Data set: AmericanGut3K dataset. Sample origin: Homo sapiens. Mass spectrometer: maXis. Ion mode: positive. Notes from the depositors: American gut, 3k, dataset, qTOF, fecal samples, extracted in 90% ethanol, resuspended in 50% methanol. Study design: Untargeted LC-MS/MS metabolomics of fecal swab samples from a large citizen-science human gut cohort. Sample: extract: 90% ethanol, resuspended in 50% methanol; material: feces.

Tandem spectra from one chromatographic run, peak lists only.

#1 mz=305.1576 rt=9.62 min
mz[100.0723]=8
mz[177.8835]=8
mz[303.1297]=5
mz[305.1572]=100

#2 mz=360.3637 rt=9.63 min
mz[121.0655]=6
mz[137.1300]=8
mz[162.9047]=7
mz[195.1087]=7
mz[208.9143]=7
mz[237.1606]=7
mz[238.1309]=7
mz[261.1476]=10
mz[268.2615]=7
mz[268.2975]=26
mz[340.3626]=7
mz[358.2912]=6
mz[358.3629]=6
mz[360.3590]=100

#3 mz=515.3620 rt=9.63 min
mz[83.0838]=6
mz[84.0435]=8
mz[98.9835]=10
mz[133.0990]=5
mz[158.9531]=4
mz[181.9552]=6
mz[186.1248]=5
mz[190.9000]=7
mz[267.1734]=11
mz[284.2639]=6
mz[312.1953]=8
mz[446.1785]=5
mz[513.0001]=6
mz[515.3550]=100

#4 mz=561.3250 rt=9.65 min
mz[124.0875]=18
mz[126.0566]=5
mz[177.0980]=5
mz[183.0657]=6
mz[259.0858]=6
mz[282.2798]=21
mz[309.3289]=16
mz[310.3100]=27
mz[434.7147]=6
mz[457.2401]=7
mz[515.3115]=11
mz[559.3848]=65
mz[559.5221]=12
mz[561.3259]=100

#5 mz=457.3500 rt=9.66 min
mz[140.0686]=24
mz[201.0750]=19
mz[206.9737]=20
mz[269.2350]=22
mz[286.8121]=18
mz[290.9814]=21
mz[297.1681]=28
mz[304.1152]=19
mz[411.2788]=28
mz[435.7536]=23
mz[442.3171]=19
mz[454.3813]=21
mz[455.3327]=100
mz[455.4449]=25

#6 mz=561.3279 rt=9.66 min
mz[84.0436]=14
mz[117.0932]=5
mz[124.0871]=15
mz[178.0099]=4
mz[268.2039]=5
mz[282.2811]=28
mz[310.3104]=25
mz[332.0084]=5
mz[390.0851]=5
mz[397.1179]=5
mz[515.3140]=10
mz[559.3838]=95
mz[559.5192]=23
mz[561.3254]=100

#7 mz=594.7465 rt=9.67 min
mz[87.0459]=23
mz[171.1357]=14
mz[186.0852]=12
mz[222.1552]=14
mz[233.1518]=15
mz[251.1828]=15
mz[305.1769]=13
mz[308.2953]=20
mz[310.3092]=100
mz[311.3147]=21
mz[331.1769]=14
mz[555.0154]=17
mz[555.8734]=14
mz[592.3861]=18

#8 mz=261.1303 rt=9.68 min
mz[149.0598]=8
mz[182.0471]=6
mz[185.1308]=6
mz[219.8858]=6
mz[231.0272]=8
mz[259.1107]=10
mz[261.1293]=100

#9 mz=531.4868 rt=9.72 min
mz[101.0718]=7
mz[131.0836]=5
mz[133.0827]=5
mz[176.1153]=5
mz[191.9008]=6
mz[198.9162]=8
mz[365.7786]=7
mz[369.0880]=6
mz[395.1812]=5
mz[487.5813]=6
mz[489.9937]=6
mz[529.3307]=7
mz[529.4095]=5
mz[531.4916]=100

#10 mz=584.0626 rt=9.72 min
mz[80.9472]=16
mz[122.1018]=14
mz[125.9945]=22
mz[144.0054]=18
mz[177.1182]=18
mz[241.8254]=13
mz[248.8705]=13
mz[293.1942]=14
mz[297.2935]=13
mz[539.9950]=15
mz[544.9746]=13
mz[558.0130]=89
mz[582.3602]=100
mz[584.0633]=95

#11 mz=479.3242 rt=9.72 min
mz[83.0827]=5
mz[98.9838]=100
mz[100.9885]=5
mz[218.9761]=6
mz[227.2054]=4
mz[267.1767]=25
mz[309.0400]=5
mz[316.0676]=4
mz[333.1434]=4
mz[371.7989]=4
mz[435.3570]=23
mz[436.3673]=8
mz[465.3588]=4
mz[479.3243]=49

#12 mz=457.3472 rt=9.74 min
mz[77.8828]=8
mz[135.0816]=6
mz[136.9979]=5
mz[179.1133]=8
mz[191.9075]=5
mz[204.9482]=5
mz[221.1348]=5
mz[287.0682]=6
mz[290.8162]=5
mz[295.2183]=8
mz[307.1737]=5
mz[339.2305]=5
mz[411.2727]=8
mz[457.3421]=100

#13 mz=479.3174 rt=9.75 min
mz[98.9833]=100
mz[147.1115]=5
mz[191.1392]=5
mz[245.0409]=5
mz[267.1746]=14
mz[275.1388]=5
mz[284.7916]=7
mz[311.1362]=6
mz[326.9896]=9
mz[398.2195]=6
mz[435.3612]=16
mz[436.3621]=10
mz[449.7312]=5
mz[479.3231]=65

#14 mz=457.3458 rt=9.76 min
mz[189.0528]=6
mz[223.0921]=5
mz[235.0437]=9
mz[250.9773]=5
mz[270.3170]=6
mz[289.1600]=8
mz[292.1763]=6
mz[331.1289]=6
mz[348.1588]=5
mz[354.2316]=5
mz[370.2255]=8
mz[450.2996]=9
mz[455.2726]=5
mz[457.3433]=100

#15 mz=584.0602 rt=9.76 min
mz[139.0630]=23
mz[157.1206]=19
mz[181.8559]=22
mz[181.9533]=18
mz[186.9659]=19
mz[210.9113]=23
mz[282.2806]=18
mz[362.1919]=26
mz[475.9809]=23
mz[526.4927]=25
mz[558.0147]=82
mz[581.2845]=35
mz[582.3692]=100
mz[582.5004]=31

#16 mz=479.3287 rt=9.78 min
mz[98.9836]=65
mz[123.1187]=6
mz[137.0050]=6
mz[172.9330]=6
mz[259.2107]=7
mz[267.1751]=14
mz[311.1329]=12
mz[369.0789]=6
mz[435.3222]=7
mz[435.3666]=18
mz[436.3652]=13
mz[436.9858]=6
mz[465.3931]=6
mz[479.3251]=100

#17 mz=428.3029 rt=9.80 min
mz[90.9771]=15
mz[112.0341]=9
mz[132.1066]=7
mz[136.1057]=10
mz[190.9020]=8
mz[221.1522]=9
mz[321.1990]=10
mz[346.0700]=10
mz[347.1401]=11
mz[353.0623]=11
mz[381.0449]=8
mz[383.2464]=8
mz[386.3839]=11
mz[428.3039]=100

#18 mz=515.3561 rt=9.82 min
mz[98.9858]=12
mz[171.1111]=4
mz[176.9686]=4
mz[181.9507]=4
mz[405.1796]=4
mz[435.3507]=4
mz[469.3172]=4
mz[490.8597]=5
mz[512.4257]=4
mz[512.5011]=5
mz[513.1934]=4
mz[513.4182]=5
mz[513.5226]=5
mz[515.3575]=100

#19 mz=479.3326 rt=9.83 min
mz[98.9842]=100
mz[158.0764]=7
mz[243.1247]=8
mz[252.0148]=7
mz[267.1724]=29
mz[268.1710]=7
mz[283.1720]=7
mz[314.9749]=7
mz[337.9367]=8
mz[435.3609]=9
mz[436.3626]=20
mz[459.2744]=13
mz[461.3803]=7
mz[476.1680]=6

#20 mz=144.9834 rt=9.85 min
mz[103.9522]=4
mz[121.9656]=100
mz[131.9615]=53
mz[144.9819]=40

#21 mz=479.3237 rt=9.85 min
mz[98.9837]=53
mz[124.9401]=4
mz[227.2113]=4
mz[240.1500]=3
mz[243.0851]=4
mz[248.8770]=4
mz[267.1804]=3
mz[283.2686]=4
mz[291.1816]=4
mz[311.1284]=12
mz[329.1465]=3
mz[435.3661]=7
mz[476.3026]=5
mz[479.3213]=100

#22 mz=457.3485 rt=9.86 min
mz[80.9481]=33
mz[145.9911]=57
mz[148.1103]=50
mz[177.1086]=43
mz[271.1408]=47
mz[288.9949]=50
mz[304.8358]=47
mz[413.9205]=38
mz[414.0531]=37
mz[419.9095]=38
mz[451.6730]=35
mz[454.4949]=35
mz[455.2247]=35
mz[455.3307]=100

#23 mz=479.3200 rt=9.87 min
mz[98.9835]=100
mz[124.0792]=10
mz[184.8877]=7
mz[207.0963]=6
mz[251.0911]=9
mz[287.1164]=9
mz[382.8774]=7
mz[435.3317]=6
mz[435.3636]=14
mz[435.4180]=7
mz[436.3668]=7
mz[477.2329]=8
mz[477.3221]=9
mz[477.3929]=7

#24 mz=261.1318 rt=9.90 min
mz[159.1165]=4
mz[233.9104]=4
mz[243.8869]=4
mz[245.1474]=10
mz[261.1298]=100

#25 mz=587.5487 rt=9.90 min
mz[80.9489]=18
mz[81.0305]=8
mz[146.1105]=7
mz[155.0307]=8
mz[215.1636]=8
mz[232.2473]=8
mz[235.1662]=7
mz[448.3429]=11
mz[475.9894]=10
mz[558.0204]=25
mz[559.0317]=9
mz[585.4000]=10
mz[586.0463]=27
mz[587.5511]=100

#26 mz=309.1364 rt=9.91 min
mz[115.0764]=57
mz[131.9328]=89
mz[140.1037]=64
mz[140.9804]=57
mz[149.1232]=49
mz[151.0941]=47
mz[172.8800]=55
mz[205.0439]=66
mz[226.1358]=49
mz[268.3053]=87
mz[275.2526]=60
mz[291.1435]=66
mz[292.1965]=53
mz[293.2836]=100

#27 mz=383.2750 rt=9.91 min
mz[87.0455]=17
mz[119.0858]=6
mz[162.9876]=8
mz[199.1909]=14
mz[203.1300]=9
mz[237.1174]=8
mz[303.3053]=7
mz[310.1514]=7
mz[338.3410]=23
mz[340.9689]=6
mz[365.2472]=7
mz[381.1833]=9
mz[381.3175]=11
mz[383.2773]=100

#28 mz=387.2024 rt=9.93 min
mz[122.1110]=4
mz[168.0775]=6
mz[218.1601]=3
mz[253.1551]=3
mz[304.9807]=3
mz[339.2509]=3
mz[341.1943]=19
mz[342.2014]=5
mz[345.2241]=3
mz[371.2348]=4
mz[385.1770]=5
mz[385.2549]=29
mz[385.2982]=8
mz[387.1987]=100

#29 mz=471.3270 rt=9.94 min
mz[140.9737]=3
mz[163.0684]=3
mz[226.9202]=5
mz[229.0820]=2
mz[252.8059]=2
mz[274.2544]=3
mz[284.1345]=3
mz[308.8083]=2
mz[335.1515]=2
mz[373.0496]=2
mz[404.9771]=2
mz[425.3217]=2
mz[469.3773]=2
mz[471.3299]=100

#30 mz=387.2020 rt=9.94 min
mz[90.9786]=5
mz[161.1262]=3
mz[179.1802]=3
mz[283.1266]=3
mz[293.2034]=3
mz[341.1935]=12
mz[342.2033]=9
mz[370.3697]=4
mz[385.1748]=4
mz[385.2159]=4
mz[385.2565]=25
mz[385.2879]=13
mz[385.3322]=4
mz[387.1992]=100

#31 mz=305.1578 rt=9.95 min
mz[190.8671]=9
mz[190.9113]=10
mz[201.0637]=5
mz[203.1589]=6
mz[264.8895]=5
mz[280.8693]=6
mz[303.1194]=6
mz[303.1479]=24
mz[305.1573]=100

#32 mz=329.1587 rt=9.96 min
mz[95.0153]=5
mz[117.9577]=7
mz[133.0861]=5
mz[158.9345]=5
mz[159.0822]=5
mz[176.9893]=4
mz[240.1674]=5
mz[245.8845]=4
mz[247.1667]=4
mz[283.1510]=12
mz[284.1545]=5
mz[313.2741]=5
mz[327.3827]=4
mz[329.1554]=100

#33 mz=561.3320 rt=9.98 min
mz[124.0881]=9
mz[225.1350]=3
mz[281.2948]=4
mz[282.2821]=2
mz[290.3042]=2
mz[310.3120]=10
mz[479.3286]=7
mz[497.7300]=3
mz[513.3766]=4
mz[516.3321]=4
mz[559.0215]=3
mz[559.3777]=56
mz[559.5229]=20
mz[561.3239]=100

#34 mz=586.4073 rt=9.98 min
mz[81.0348]=48
mz[157.1169]=59
mz[289.2205]=47
mz[306.2034]=44
mz[351.9514]=44
mz[558.0121]=66
mz[559.0360]=44
mz[582.8679]=100
mz[582.9213]=47
mz[583.3598]=89
mz[583.3922]=66
mz[583.8743]=82
mz[584.4500]=60
mz[584.7380]=47

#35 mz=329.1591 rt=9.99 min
mz[97.0665]=4
mz[113.0249]=8
mz[121.8943]=6
mz[191.0116]=5
mz[237.8950]=4
mz[263.8971]=6
mz[269.0060]=7
mz[271.0728]=6
mz[283.1499]=4
mz[284.1441]=5
mz[284.8080]=4
mz[287.0382]=6
mz[287.1622]=4
mz[329.1548]=100

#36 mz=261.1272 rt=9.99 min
mz[80.9487]=53
mz[104.9915]=59
mz[158.9656]=71
mz[161.0940]=65
mz[182.8322]=59
mz[196.1081]=53
mz[202.8772]=100
mz[210.8835]=79
mz[244.8780]=59

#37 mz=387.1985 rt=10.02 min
mz[99.0778]=2
mz[109.1039]=5
mz[151.0272]=2
mz[175.1166]=2
mz[184.8878]=3
mz[255.1188]=3
mz[281.1500]=2
mz[298.9085]=4
mz[338.3358]=3
mz[341.1944]=9
mz[342.2051]=3
mz[342.7737]=3
mz[385.2564]=46
mz[387.1989]=100

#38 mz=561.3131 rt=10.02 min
mz[124.0881]=6
mz[156.9862]=5
mz[168.0408]=5
mz[282.2772]=11
mz[299.3085]=13
mz[309.3219]=5
mz[310.3175]=10
mz[479.3249]=11
mz[480.3328]=6
mz[515.3184]=12
mz[540.4590]=5
mz[558.3732]=6
mz[559.3798]=100
mz[559.5170]=39

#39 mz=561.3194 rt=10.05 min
mz[87.0414]=4
mz[151.8181]=4
mz[255.1565]=4
mz[272.1535]=4
mz[282.2782]=17
mz[310.3127]=22
mz[479.3206]=6
mz[515.3208]=12
mz[516.3051]=4
mz[532.8845]=5
mz[559.3815]=77
mz[559.4619]=5
mz[559.5169]=42
mz[561.3268]=100

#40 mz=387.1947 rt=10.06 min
mz[135.0000]=3
mz[152.0647]=2
mz[158.9629]=3
mz[218.0825]=3
mz[237.1137]=3
mz[284.1596]=2
mz[287.1426]=2
mz[295.1861]=2
mz[338.8377]=2
mz[372.2256]=2
mz[385.1446]=3
mz[385.2566]=37
mz[385.2891]=13
mz[387.2003]=100

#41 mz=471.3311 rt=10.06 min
mz[125.0320]=4
mz[154.0582]=3
mz[165.0113]=4
mz[190.8978]=2
mz[215.1754]=3
mz[392.3890]=3
mz[398.2680]=3
mz[425.2968]=3
mz[453.2963]=3
mz[468.4177]=3
mz[469.1926]=3
mz[469.3159]=8
mz[469.3586]=3
mz[471.3268]=100

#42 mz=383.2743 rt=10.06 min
mz[87.0427]=9
mz[204.1077]=4
mz[219.0463]=5
mz[280.2940]=4
mz[314.9830]=5
mz[322.1728]=5
mz[337.2193]=5
mz[367.8911]=4
mz[376.7226]=5
mz[381.1909]=9
mz[381.2230]=5
mz[381.2513]=5
mz[381.3344]=4
mz[383.2744]=100

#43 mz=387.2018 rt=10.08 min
mz[134.0212]=6
mz[219.0286]=3
mz[229.0898]=4
mz[238.9857]=3
mz[255.2241]=3
mz[261.0741]=3
mz[283.1498]=6
mz[341.1945]=10
mz[342.7599]=3
mz[343.1953]=3
mz[347.2352]=3
mz[371.1949]=3
mz[385.2563]=18
mz[387.1977]=100

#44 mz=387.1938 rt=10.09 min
mz[82.9463]=17
mz[122.9826]=17
mz[201.0919]=17
mz[217.7628]=13
mz[248.9807]=10
mz[283.1502]=17
mz[293.1107]=11
mz[329.1215]=11
mz[340.3619]=17
mz[341.1935]=10
mz[349.1127]=14
mz[385.2095]=16
mz[385.2549]=100
mz[385.2883]=54

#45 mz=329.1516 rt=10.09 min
mz[90.9765]=5
mz[108.0544]=5
mz[126.0544]=6
mz[135.0038]=5
mz[162.9099]=10
mz[207.1308]=6
mz[243.0950]=5
mz[257.8053]=9
mz[283.1546]=4
mz[284.1664]=4
mz[289.1329]=6
mz[327.2179]=5
mz[327.2508]=7
mz[329.1557]=100

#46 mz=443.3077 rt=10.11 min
mz[87.0430]=48
mz[107.9702]=76
mz[183.0529]=78
mz[191.8954]=48
mz[217.0930]=91
mz[245.8721]=65
mz[323.0654]=40
mz[353.2316]=52
mz[355.2144]=45
mz[399.2470]=100
mz[404.9729]=40
mz[441.2796]=91
mz[441.3212]=47
mz[441.3751]=52

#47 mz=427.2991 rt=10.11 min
mz[90.9750]=10
mz[158.9586]=3
mz[190.9021]=5
mz[190.9730]=4
mz[200.2047]=4
mz[209.1195]=4
mz[213.0052]=3
mz[336.3301]=8
mz[342.9745]=3
mz[386.9842]=6
mz[393.2373]=3
mz[424.4695]=3
mz[425.4857]=5
mz[427.3047]=100

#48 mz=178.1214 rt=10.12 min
mz[91.0554]=5
mz[118.0892]=7
mz[119.0519]=38
mz[131.9592]=4
mz[178.1240]=100

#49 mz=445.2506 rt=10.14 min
mz[81.0671]=4
mz[107.9640]=7
mz[117.0573]=4
mz[195.1276]=5
mz[253.1471]=6
mz[318.1566]=4
mz[341.1900]=8
mz[383.8018]=6
mz[399.2383]=11
mz[425.3296]=5
mz[443.2670]=8
mz[443.2946]=24
mz[443.3368]=31
mz[445.2442]=100

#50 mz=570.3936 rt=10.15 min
mz[115.1125]=33
mz[243.1790]=27
mz[267.0947]=25
mz[421.1989]=26
mz[500.2689]=27
mz[559.3611]=43
mz[567.2908]=27
mz[567.3461]=46
mz[567.4564]=29
mz[567.5690]=40
mz[567.8271]=27
mz[568.3689]=37
mz[568.5658]=31
mz[570.3954]=100

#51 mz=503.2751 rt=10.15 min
mz[87.9782]=3
mz[165.9258]=3
mz[166.0712]=3
mz[241.1029]=5
mz[266.9843]=3
mz[294.9383]=3
mz[316.9548]=3
mz[354.1474]=3
mz[457.2842]=15
mz[482.3270]=3
mz[485.7828]=3
mz[501.3399]=12
mz[501.3869]=6
mz[503.2824]=100

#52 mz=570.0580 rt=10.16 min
mz[89.0610]=11
mz[117.0946]=11
mz[190.8943]=12
mz[210.8890]=10
mz[309.3269]=9
mz[404.9937]=9
mz[406.2600]=9
mz[567.3015]=11
mz[567.3372]=10
mz[567.5610]=11
mz[567.8730]=21
mz[568.4048]=20
mz[568.5540]=10
mz[570.0549]=100

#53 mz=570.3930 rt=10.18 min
mz[101.1015]=13
mz[137.0935]=14
mz[157.1053]=11
mz[201.0469]=11
mz[232.0635]=15
mz[283.2606]=11
mz[284.2970]=15
mz[402.9918]=11
mz[549.8231]=11
mz[565.4971]=20
mz[567.3373]=14
mz[567.8600]=21
mz[568.5726]=19
mz[570.3954]=100

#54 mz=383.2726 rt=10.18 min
mz[100.0732]=3
mz[158.0402]=4
mz[160.1145]=4
mz[170.1518]=5
mz[171.1289]=6
mz[184.8874]=4
mz[216.0277]=4
mz[258.1131]=4
mz[264.0318]=6
mz[311.2029]=4
mz[338.3315]=11
mz[381.2256]=7
mz[381.3219]=4
mz[383.2764]=100

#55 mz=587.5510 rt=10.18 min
mz[121.0631]=5
mz[157.1182]=5
mz[227.1986]=5
mz[261.0877]=5
mz[294.2011]=8
mz[319.1447]=7
mz[370.8062]=8
mz[584.4160]=6
mz[585.0110]=5
mz[585.4035]=17
mz[585.4753]=5
mz[585.8963]=6
mz[586.0446]=23
mz[587.5504]=100

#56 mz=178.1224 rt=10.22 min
mz[91.0523]=9
mz[119.0505]=33
mz[178.1239]=100

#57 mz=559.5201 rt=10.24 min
mz[87.0435]=11
mz[115.1113]=8
mz[124.0881]=9
mz[156.0966]=8
mz[158.9641]=13
mz[373.1036]=7
mz[399.2784]=8
mz[402.2254]=10
mz[515.3079]=8
mz[516.3199]=7
mz[520.2628]=7
mz[555.8744]=7
mz[556.5052]=10
mz[559.5167]=100

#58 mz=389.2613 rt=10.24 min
mz[80.9487]=4
mz[82.0610]=3
mz[163.0011]=4
mz[283.8220]=4
mz[284.8181]=7
mz[288.9114]=5
mz[320.0020]=5
mz[341.1921]=21
mz[359.2016]=7
mz[363.1490]=3
mz[366.9462]=3
mz[371.1920]=4
mz[381.7346]=4
mz[387.1976]=100

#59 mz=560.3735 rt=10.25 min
mz[108.0892]=48
mz[115.0747]=53
mz[124.0916]=50
mz[126.0346]=61
mz[169.0473]=47
mz[214.1649]=71
mz[272.1926]=48
mz[362.9284]=48
mz[479.3119]=60
mz[515.3022]=69
mz[515.3326]=98
mz[516.3350]=100
mz[556.2586]=48
mz[557.3814]=71

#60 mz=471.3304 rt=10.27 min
mz[121.1008]=4
mz[136.9796]=3
mz[199.1162]=4
mz[207.1264]=4
mz[329.1493]=5
mz[400.9643]=6
mz[409.2318]=4
mz[427.2630]=3
mz[433.1693]=3
mz[468.2126]=3
mz[468.4192]=8
mz[468.4985]=5
mz[469.2526]=4
mz[471.3274]=100

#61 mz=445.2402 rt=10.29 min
mz[80.9480]=3
mz[95.0859]=3
mz[226.9488]=2
mz[275.0952]=2
mz[293.2108]=2
mz[319.0604]=2
mz[341.1970]=3
mz[362.9518]=3
mz[399.2365]=7
mz[400.2503]=3
mz[441.2842]=2
mz[443.2927]=10
mz[443.3367]=23
mz[445.2402]=100

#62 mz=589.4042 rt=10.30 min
mz[107.9643]=13
mz[177.1172]=9
mz[184.8867]=8
mz[253.9872]=9
mz[335.2632]=9
mz[350.9193]=10
mz[389.2192]=7
mz[464.9774]=8
mz[467.1067]=8
mz[487.3184]=8
mz[587.0687]=8
mz[587.4036]=30
mz[587.5483]=100
mz[589.4122]=27

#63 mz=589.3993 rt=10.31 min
mz[81.0323]=4
mz[82.9442]=4
mz[190.8955]=7
mz[272.7028]=5
mz[309.3083]=5
mz[337.1380]=5
mz[366.9627]=4
mz[371.2305]=4
mz[546.8676]=4
mz[586.0381]=12
mz[587.4182]=8
mz[587.4648]=5
mz[587.5480]=100
mz[589.3949]=42

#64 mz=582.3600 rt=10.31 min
mz[81.0331]=13
mz[101.0949]=11
mz[115.0670]=11
mz[147.1132]=10
mz[258.1640]=11
mz[283.2935]=10
mz[371.1566]=12
mz[411.8148]=10
mz[537.5452]=11
mz[564.3897]=13
mz[568.8715]=10
mz[579.4674]=11
mz[580.3878]=12
mz[582.3660]=100

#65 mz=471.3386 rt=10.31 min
mz[137.0564]=26
mz[216.9195]=34
mz[222.9406]=31
mz[239.9834]=32
mz[243.2834]=32
mz[356.1914]=34
mz[365.0213]=35
mz[386.9790]=41
mz[394.3925]=30
mz[424.3377]=27
mz[468.4223]=100
mz[469.3093]=25
mz[469.3471]=25
mz[469.4214]=25

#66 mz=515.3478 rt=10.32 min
mz[90.9742]=4
mz[163.1502]=4
mz[175.9526]=4
mz[180.8645]=3
mz[218.9220]=4
mz[240.1107]=3
mz[256.2662]=6
mz[259.0762]=4
mz[358.8097]=6
mz[454.3128]=4
mz[474.0739]=5
mz[513.4045]=4
mz[513.5034]=10
mz[515.3543]=100

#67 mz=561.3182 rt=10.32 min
mz[217.0899]=4
mz[289.2487]=5
mz[301.2173]=4
mz[310.3076]=7
mz[424.9308]=5
mz[457.2833]=8
mz[479.3362]=5
mz[515.3215]=16
mz[516.3120]=5
mz[535.9115]=4
mz[559.3233]=6
mz[559.3823]=100
mz[559.5154]=33
mz[561.3243]=86

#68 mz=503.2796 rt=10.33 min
mz[107.9713]=4
mz[140.0426]=3
mz[168.0765]=3
mz[198.0181]=3
mz[333.2095]=3
mz[436.9311]=3
mz[437.1910]=4
mz[457.2756]=3
mz[458.2787]=4
mz[500.2573]=4
mz[500.4038]=3
mz[501.3231]=11
mz[501.3695]=6
mz[503.2840]=100

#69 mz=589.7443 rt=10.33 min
mz[158.9711]=11
mz[200.1201]=7
mz[214.1542]=7
mz[226.1198]=8
mz[247.0498]=8
mz[279.0137]=8
mz[310.3048]=6
mz[336.3211]=7
mz[423.1877]=7
mz[543.3694]=8
mz[587.4053]=16
mz[587.4406]=13
mz[587.5482]=100
mz[589.7368]=34

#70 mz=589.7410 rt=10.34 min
mz[256.1636]=5
mz[310.3189]=7
mz[388.8141]=6
mz[418.9994]=5
mz[545.3445]=5
mz[554.3719]=6
mz[558.0342]=6
mz[582.0656]=5
mz[586.0712]=5
mz[586.4410]=6
mz[587.4152]=13
mz[587.4427]=13
mz[587.5528]=100
mz[589.7416]=33

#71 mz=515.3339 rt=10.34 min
mz[88.0764]=49
mz[98.9827]=44
mz[101.0618]=54
mz[135.0025]=42
mz[176.9593]=42
mz[181.9449]=44
mz[303.2108]=44
mz[327.2041]=41
mz[371.3185]=47
mz[402.8089]=47
mz[512.5026]=58
mz[512.5365]=70
mz[513.3299]=100
mz[513.5098]=46

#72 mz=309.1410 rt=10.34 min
mz[80.9482]=94
mz[141.0695]=73
mz[155.1119]=55
mz[233.1877]=37
mz[245.1188]=63
mz[250.1749]=63
mz[268.2966]=100
mz[273.2566]=63

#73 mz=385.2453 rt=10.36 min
mz[106.9659]=17
mz[262.1810]=15
mz[283.2493]=23
mz[330.2381]=12
mz[333.8984]=15
mz[338.3218]=15
mz[341.1873]=37
mz[342.9409]=15
mz[344.9749]=25
mz[347.1911]=20
mz[379.3440]=15
mz[383.2083]=15
mz[383.2820]=100
mz[383.3922]=12

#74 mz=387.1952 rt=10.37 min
mz[80.9445]=3
mz[142.1166]=4
mz[175.0125]=2
mz[217.0455]=2
mz[218.9204]=2
mz[220.9457]=2
mz[242.8884]=4
mz[319.9585]=3
mz[341.1899]=3
mz[371.2330]=5
mz[385.1861]=3
mz[385.2559]=22
mz[385.2961]=6
mz[387.1999]=100

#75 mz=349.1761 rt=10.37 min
mz[89.0587]=67
mz[90.9754]=49
mz[139.0335]=64
mz[145.1022]=77
mz[178.1298]=59
mz[181.9482]=49
mz[198.1582]=56
mz[285.0380]=49
mz[289.0690]=69
mz[300.8514]=51
mz[347.0742]=41
mz[347.1690]=100

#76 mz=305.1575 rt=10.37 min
mz[113.0581]=5
mz[121.0264]=6
mz[195.9328]=7
mz[235.1239]=5
mz[303.1035]=11
mz[303.1375]=21
mz[303.1724]=10
mz[303.2293]=4
mz[303.3192]=5
mz[305.1590]=100

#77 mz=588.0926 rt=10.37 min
mz[185.1381]=45
mz[272.1887]=60
mz[301.0027]=42
mz[331.1723]=45
mz[404.1496]=46
mz[417.2981]=43
mz[419.0102]=91
mz[421.2596]=49
mz[423.2112]=48
mz[452.2113]=45
mz[480.2708]=45
mz[531.3640]=42
mz[565.8897]=46
mz[586.0554]=100

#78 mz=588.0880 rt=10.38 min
mz[191.1640]=26
mz[206.1395]=46
mz[214.1562]=72
mz[226.9578]=47
mz[330.2410]=61
mz[543.4647]=41
mz[558.0197]=29
mz[575.1261]=46
mz[582.0843]=27
mz[584.3914]=29
mz[585.0096]=27
mz[585.9104]=59
mz[586.0486]=100
mz[586.3549]=29

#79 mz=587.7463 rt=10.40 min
mz[185.1384]=44
mz[237.0009]=47
mz[283.0940]=47
mz[301.0869]=92
mz[322.2230]=47
mz[323.2413]=47
mz[352.9074]=45
mz[520.9934]=44
mz[567.8454]=56
mz[571.4316]=47
mz[571.8325]=44
mz[585.3915]=55
mz[585.9143]=100
mz[586.0531]=86

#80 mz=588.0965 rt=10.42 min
mz[107.9658]=86
mz[115.1168]=56
mz[160.9818]=44
mz[171.0652]=47
mz[173.1520]=100
mz[243.1250]=68
mz[243.1788]=95
mz[310.3013]=46
mz[335.1396]=54
mz[393.9736]=46
mz[462.8880]=56
mz[481.8680]=54
mz[558.0407]=51
mz[585.4024]=85

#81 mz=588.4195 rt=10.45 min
mz[206.1413]=53
mz[243.1794]=52
mz[273.2108]=83
mz[309.1388]=57
mz[330.7432]=59
mz[370.2540]=60
mz[408.2832]=60
mz[428.2899]=55
mz[437.2829]=60
mz[519.3049]=53
mz[546.9621]=57
mz[582.1091]=97
mz[586.0266]=72
mz[586.8723]=100

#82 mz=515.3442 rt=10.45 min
mz[116.9932]=26
mz[131.0318]=29
mz[195.1043]=41
mz[247.0819]=32
mz[284.2687]=68
mz[310.8215]=24
mz[311.1693]=32
mz[327.1794]=35
mz[346.9903]=24
mz[426.7971]=37
mz[451.2100]=27
mz[512.5305]=30
mz[513.3420]=59
mz[513.5047]=100

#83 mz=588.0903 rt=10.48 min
mz[86.1047]=56
mz[115.1113]=63
mz[173.1586]=68
mz[185.1355]=73
mz[243.1810]=100
mz[285.8664]=57
mz[301.2180]=57
mz[330.7329]=65
mz[344.2423]=62
mz[475.9919]=62
mz[509.4009]=78
mz[542.1277]=63
mz[558.0103]=65
mz[586.0554]=65

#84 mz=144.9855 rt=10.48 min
mz[121.9659]=100
mz[122.9705]=5
mz[123.9665]=3
mz[131.9613]=58
mz[132.9621]=4
mz[144.9816]=39

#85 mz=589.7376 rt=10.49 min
mz[81.0327]=7
mz[101.0929]=3
mz[214.1573]=3
mz[233.2068]=5
mz[266.8419]=4
mz[289.2402]=3
mz[293.2076]=3
mz[370.2474]=3
mz[450.4868]=4
mz[587.4105]=9
mz[587.5508]=37
mz[587.7888]=3
mz[587.9916]=5
mz[589.7425]=100

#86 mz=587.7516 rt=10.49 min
mz[81.0339]=100
mz[115.1114]=83
mz[131.0876]=77
mz[173.1556]=68
mz[231.1986]=72
mz[243.1820]=87
mz[272.1833]=79
mz[386.2379]=74
mz[389.2538]=98
mz[394.0897]=77
mz[408.7965]=85
mz[489.3103]=68
mz[567.9755]=85
mz[586.0487]=81

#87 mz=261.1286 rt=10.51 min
mz[131.0063]=5
mz[181.9736]=4
mz[261.1295]=100
